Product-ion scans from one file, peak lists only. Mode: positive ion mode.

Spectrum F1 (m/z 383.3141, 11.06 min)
```text
95.098 : 10
139.111 : 13
249.167 : 9
284.299 : 5
347.296 : 9
383.312 : 66
383.315 : 49
383.318 : 100
```

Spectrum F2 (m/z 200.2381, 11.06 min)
```text
114.131 : 4
116.142 : 4
116.144 : 4
116.146 : 14
116.147 : 7
117.146 : 4
200.239 : 83
200.241 : 100
```

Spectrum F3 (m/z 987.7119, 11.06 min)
```text
99.081 : 26
99.082 : 100
101.096 : 14
101.098 : 5
115.075 : 19
115.077 : 18
117.093 : 14
157.124 : 54
157.126 : 40
175.135 : 6
```

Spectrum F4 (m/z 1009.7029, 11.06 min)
```text
99.046 : 15
99.079 : 16
99.081 : 13
99.082 : 61
99.085 : 37
100.083 : 22
101.087 : 18
115.075 : 25
115.077 : 15
133.083 : 13
133.085 : 18
143.110 : 18
157.124 : 16
157.126 : 16
157.128 : 16
158.126 : 15
159.133 : 20
176.140 : 20
957.451 : 15
1004.743 : 14
1004.748 : 15
1007.745 : 16
1009.693 : 23
1009.698 : 31
1009.703 : 100
1009.708 : 54
1009.713 : 30
1009.718 : 14
```

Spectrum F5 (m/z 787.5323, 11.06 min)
```text
101.061 : 50
101.077 : 28
101.096 : 41
101.098 : 35
101.103 : 29
103.078 : 100
129.094 : 57
133.087 : 86
133.089 : 51
145.123 : 74
145.124 : 86
145.126 : 52
161.119 : 67
161.121 : 26
189.144 : 26
191.127 : 29
203.170 : 42
242.190 : 29
270.714 : 40
271.216 : 27
271.698 : 34
296.207 : 32
315.744 : 26
329.745 : 38
336.752 : 35
394.995 : 28
444.652 : 27
485.329 : 26
```

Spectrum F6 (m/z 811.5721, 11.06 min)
```text
101.096 : 66
101.098 : 73
103.075 : 53
115.113 : 41
129.092 : 51
133.085 : 79
133.087 : 66
133.089 : 39
145.123 : 87
145.124 : 100
145.126 : 49
145.149 : 38
148.106 : 40
154.112 : 41
158.094 : 46
261.213 : 54
293.223 : 52
315.739 : 51
331.717 : 38
332.241 : 39
336.749 : 49
378.258 : 43
421.957 : 63
437.319 : 37
706.160 : 41
794.990 : 40
805.850 : 45
809.200 : 40
```

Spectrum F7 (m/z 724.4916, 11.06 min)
```text
101.096 : 51
101.098 : 50
101.101 : 18
101.104 : 17
103.075 : 21
103.076 : 22
103.078 : 52
129.092 : 22
131.107 : 28
133.087 : 37
133.089 : 41
145.123 : 32
145.124 : 100
145.132 : 17
147.100 : 30
147.103 : 27
157.104 : 22
177.113 : 34
203.163 : 19
213.169 : 21
270.714 : 19
275.184 : 21
307.726 : 18
339.242 : 18
366.784 : 18
372.920 : 18
393.267 : 19
711.849 : 21
```

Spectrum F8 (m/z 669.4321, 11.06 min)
```text
101.061 : 27
101.096 : 60
101.098 : 93
101.099 : 43
103.076 : 37
103.078 : 30
103.083 : 26
117.093 : 24
133.085 : 40
133.087 : 29
145.124 : 100
145.126 : 29
215.149 : 27
233.178 : 26
233.816 : 29
257.840 : 39
266.183 : 26
336.210 : 27
340.229 : 26
495.851 : 24
541.356 : 25
586.415 : 29
662.113 : 29
667.781 : 100
667.785 : 81
667.789 : 34
667.854 : 27
669.424 : 38
```

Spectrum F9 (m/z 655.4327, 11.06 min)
```text
101.069 : 43
103.076 : 41
103.078 : 40
133.089 : 74
145.123 : 61
145.124 : 78
203.170 : 49
219.140 : 48
231.149 : 43
244.166 : 100
257.835 : 63
297.192 : 46
332.226 : 42
343.754 : 47
349.009 : 43
370.218 : 61
374.915 : 53
388.284 : 44
407.301 : 43
427.405 : 43
439.314 : 44
461.059 : 48
470.324 : 45
603.416 : 44
646.012 : 43
653.775 : 100
655.428 : 51
655.437 : 74
```

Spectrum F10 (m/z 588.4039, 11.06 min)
```text
101.063 : 47
101.098 : 36
101.099 : 53
133.087 : 37
133.089 : 42
145.124 : 100
189.157 : 72
200.125 : 57
266.183 : 47
289.175 : 34
305.192 : 37
318.209 : 39
318.215 : 39
325.883 : 40
326.216 : 38
336.761 : 40
374.732 : 41
421.493 : 31
462.315 : 40
468.869 : 33
503.654 : 31
510.326 : 31
529.927 : 31
577.362 : 34
585.722 : 43
586.874 : 36
```

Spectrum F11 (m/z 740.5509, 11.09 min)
```text
102.132 : 32
109.101 : 40
113.134 : 42
121.068 : 29
125.098 : 33
127.150 : 33
133.087 : 28
134.092 : 36
137.132 : 33
208.142 : 29
221.159 : 32
245.143 : 26
309.280 : 32
355.228 : 29
468.226 : 29
503.193 : 35
534.276 : 26
538.254 : 33
551.284 : 26
623.376 : 31
649.378 : 29
721.477 : 31
725.520 : 26
738.405 : 34
740.545 : 43
740.550 : 45
740.554 : 26
740.558 : 100
```

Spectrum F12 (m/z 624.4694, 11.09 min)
```text
171.122 : 23
171.139 : 34
171.141 : 69
171.143 : 37
171.149 : 16
172.145 : 46
190.065 : 25
199.171 : 89
199.176 : 39
200.176 : 7
347.240 : 15
460.238 : 11
509.323 : 13
607.448 : 25
622.358 : 55
622.366 : 22
622.370 : 23
622.386 : 10
622.402 : 19
622.445 : 8
624.461 : 61
624.469 : 100
624.473 : 29
```

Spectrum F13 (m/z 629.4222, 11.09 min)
```text
100.076 : 18
105.074 : 9
109.101 : 20
111.079 : 12
145.104 : 17
149.096 : 5
155.100 : 14
187.081 : 13
216.130 : 16
358.179 : 9
379.177 : 14
469.334 : 6
469.358 : 7
477.286 : 11
483.271 : 9
484.247 : 10
484.268 : 9
539.332 : 14
540.320 : 11
547.018 : 14
557.289 : 5
568.379 : 9
627.526 : 12
629.415 : 13
629.419 : 100
629.423 : 47
629.427 : 78
629.431 : 64
```

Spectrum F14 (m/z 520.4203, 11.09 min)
```text
95.088 : 12
97.102 : 8
99.082 : 10
105.080 : 12
107.087 : 12
119.093 : 8
121.101 : 9
137.098 : 8
171.105 : 10
179.110 : 11
228.131 : 8
245.138 : 16
309.277 : 27
309.280 : 58
309.283 : 100
309.286 : 25
310.284 : 33
310.287 : 15
310.290 : 8
314.280 : 27
333.301 : 8
482.281 : 9
503.396 : 9
503.399 : 15
503.406 : 14
504.396 : 21
520.417 : 10
520.421 : 22
```

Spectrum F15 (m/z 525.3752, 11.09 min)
```text
109.105 : 2
179.070 : 2
269.138 : 2
307.155 : 1
369.233 : 2
523.367 : 2
523.399 : 2
525.375 : 45
525.379 : 100
525.382 : 53
```

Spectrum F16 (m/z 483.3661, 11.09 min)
```text
97.102 : 45
97.104 : 6
97.105 : 14
97.107 : 14
98.106 : 12
189.114 : 17
233.084 : 8
255.200 : 6
361.176 : 2
437.332 : 8
483.368 : 41
483.371 : 100
```

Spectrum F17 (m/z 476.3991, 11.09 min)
```text
109.032 : 16
123.082 : 16
123.119 : 10
131.037 : 14
153.056 : 10
261.259 : 9
295.231 : 5
309.277 : 100
309.280 : 58
309.283 : 32
310.281 : 14
310.284 : 25
310.287 : 7
329.197 : 7
385.220 : 10
401.273 : 7
413.296 : 10
459.367 : 19
459.371 : 17
461.378 : 12
```

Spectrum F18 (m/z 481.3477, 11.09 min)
```text
107.087 : 5
111.046 : 5
231.218 : 5
265.037 : 5
281.138 : 2
283.176 : 6
309.172 : 6
353.164 : 4
439.161 : 3
465.235 : 5
479.325 : 4
481.348 : 43
481.352 : 100
```

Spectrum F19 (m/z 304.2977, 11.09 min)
```text
212.238 : 32
304.298 : 100
304.301 : 51
```

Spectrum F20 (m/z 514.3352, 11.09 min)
```text
108.039 : 90
112.989 : 48
112.993 : 69
113.993 : 56
115.009 : 47
117.095 : 70
153.068 : 89
154.074 : 74
171.031 : 53
171.035 : 72
173.052 : 52
173.085 : 66
203.113 : 100
213.081 : 63
232.099 : 61
246.041 : 47
277.101 : 61
307.147 : 52
378.728 : 67
440.149 : 53
463.727 : 62
479.658 : 63
502.311 : 68
505.763 : 78
510.619 : 47
510.733 : 40
514.332 : 78
514.343 : 88
```

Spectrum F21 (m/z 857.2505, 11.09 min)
```text
99.081 : 32
99.082 : 69
101.096 : 50
101.098 : 28
103.076 : 100
103.078 : 72
105.069 : 29
117.095 : 34
133.085 : 29
133.089 : 89
133.091 : 29
145.123 : 66
145.124 : 78
145.130 : 28
145.132 : 35
147.107 : 26
151.086 : 28
157.128 : 26
165.105 : 28
203.170 : 32
242.195 : 28
278.710 : 26
300.725 : 34
389.272 : 42
460.835 : 33
486.876 : 26
511.837 : 34
526.393 : 30
```

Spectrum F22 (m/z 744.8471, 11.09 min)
```text
101.061 : 50
101.096 : 66
101.098 : 58
101.099 : 28
103.076 : 100
103.078 : 74
115.114 : 31
117.091 : 43
117.093 : 41
133.087 : 67
133.089 : 84
145.126 : 37
146.093 : 30
171.120 : 28
179.106 : 29
263.191 : 40
278.710 : 29
307.213 : 39
307.230 : 28
314.743 : 34
338.902 : 36
386.946 : 34
479.291 : 41
742.529 : 29
742.865 : 38
742.990 : 40
743.007 : 30
744.852 : 74
```

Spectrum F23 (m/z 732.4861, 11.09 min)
```text
101.098 : 100
101.099 : 48
103.075 : 22
103.078 : 72
117.093 : 41
127.078 : 39
131.107 : 30
133.087 : 100
133.089 : 57
145.123 : 25
145.124 : 26
145.126 : 34
147.103 : 35
300.202 : 23
303.697 : 26
307.213 : 26
314.202 : 23
315.876 : 22
397.937 : 27
400.242 : 22
400.261 : 23
439.764 : 26
456.311 : 21
463.815 : 26
488.328 : 28
563.116 : 25
730.179 : 62
730.833 : 37
```

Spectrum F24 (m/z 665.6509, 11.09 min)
```text
101.098 : 100
103.078 : 93
131.091 : 32
131.109 : 44
133.087 : 68
133.089 : 52
216.135 : 36
218.154 : 39
221.156 : 64
235.154 : 30
277.203 : 35
294.219 : 45
311.206 : 34
321.745 : 31
326.216 : 38
347.252 : 32
359.263 : 31
377.742 : 40
377.754 : 34
392.005 : 54
393.267 : 44
444.276 : 38
446.330 : 34
475.734 : 42
505.109 : 40
572.772 : 46
618.418 : 31
659.407 : 31
```

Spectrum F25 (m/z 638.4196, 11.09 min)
```text
101.096 : 23
101.098 : 100
103.078 : 84
104.081 : 21
117.093 : 31
117.095 : 36
133.087 : 33
133.089 : 23
145.123 : 35
145.124 : 92
146.128 : 24
157.086 : 20
191.129 : 20
266.183 : 30
267.841 : 25
323.710 : 22
346.222 : 21
400.280 : 29
406.950 : 21
412.278 : 21
423.865 : 25
426.259 : 22
474.797 : 27
536.027 : 23
624.789 : 24
636.899 : 25
638.423 : 22
638.427 : 39
```

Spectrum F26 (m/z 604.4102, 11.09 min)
```text
100.083 : 41
101.098 : 79
101.099 : 42
102.101 : 78
103.075 : 43
145.126 : 100
189.149 : 43
203.167 : 76
203.170 : 59
244.171 : 53
251.182 : 47
277.182 : 48
287.849 : 59
292.195 : 41
295.201 : 42
296.691 : 59
303.207 : 47
325.880 : 47
328.899 : 53
331.210 : 42
335.880 : 45
364.714 : 77
411.284 : 62
451.298 : 43
486.329 : 44
570.366 : 53
595.886 : 52
604.406 : 59
```

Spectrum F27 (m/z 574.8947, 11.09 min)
```text
101.058 : 53
101.098 : 100
103.079 : 52
133.087 : 74
133.089 : 79
144.081 : 53
193.129 : 70
195.111 : 52
204.166 : 62
208.139 : 51
221.156 : 52
233.176 : 54
310.206 : 62
316.230 : 59
326.216 : 55
362.240 : 62
378.934 : 58
388.926 : 56
401.273 : 70
467.792 : 64
474.301 : 52
493.819 : 82
509.687 : 51
531.026 : 84
551.370 : 55
561.565 : 61
565.391 : 62
570.041 : 56
```

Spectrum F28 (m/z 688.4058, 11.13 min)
```text
118.130 : 19
123.044 : 18
127.039 : 22
127.075 : 12
128.119 : 18
130.159 : 17
151.076 : 18
171.101 : 19
227.128 : 15
297.246 : 14
387.307 : 15
395.243 : 14
413.212 : 12
439.274 : 13
458.250 : 14
497.277 : 23
510.312 : 13
567.373 : 20
580.312 : 13
611.349 : 13
611.384 : 19
611.412 : 14
651.458 : 17
669.440 : 13
688.401 : 15
688.405 : 100
688.409 : 43
688.413 : 67
```

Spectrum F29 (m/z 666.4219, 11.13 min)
```text
103.134 : 23
254.120 : 19
295.082 : 22
365.342 : 26
374.123 : 20
401.191 : 25
406.150 : 25
416.208 : 30
448.208 : 29
462.210 : 38
462.220 : 22
463.213 : 19
463.216 : 41
463.230 : 23
464.217 : 23
490.286 : 20
504.265 : 25
536.287 : 40
536.290 : 19
564.347 : 28
564.351 : 25
565.357 : 21
576.329 : 20
592.342 : 40
592.350 : 32
592.354 : 100
593.366 : 21
633.470 : 22
```

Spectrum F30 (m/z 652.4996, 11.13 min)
```text
109.103 : 28
133.083 : 46
133.089 : 22
138.058 : 34
153.130 : 30
161.121 : 28
177.117 : 19
200.239 : 25
221.137 : 30
309.277 : 24
309.283 : 21
309.291 : 19
310.290 : 19
378.202 : 22
430.187 : 18
436.235 : 22
486.259 : 34
520.316 : 26
535.332 : 22
562.337 : 20
579.315 : 10
591.454 : 14
592.461 : 10
635.448 : 20
636.492 : 50
650.413 : 21
650.442 : 21
652.499 : 100
```

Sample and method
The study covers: Penicillium atramentosum, Vibrio cholerae O1 biovar El Tor
MS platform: timsTOF fleX
Preparation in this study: LC-TIMS-MS/MS and MALDI-TIMS-qTOF imaging on a timsTOF fleX; samples at 1 mg/mL in methanol.
Method: timsTOF fleX
Data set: TIMSCONVERT Raw Data LC-TIMS-MS/MS MALDI-TIMS-qTOF-DD MAALDI-TIMS-qTOF-IMS
Accession: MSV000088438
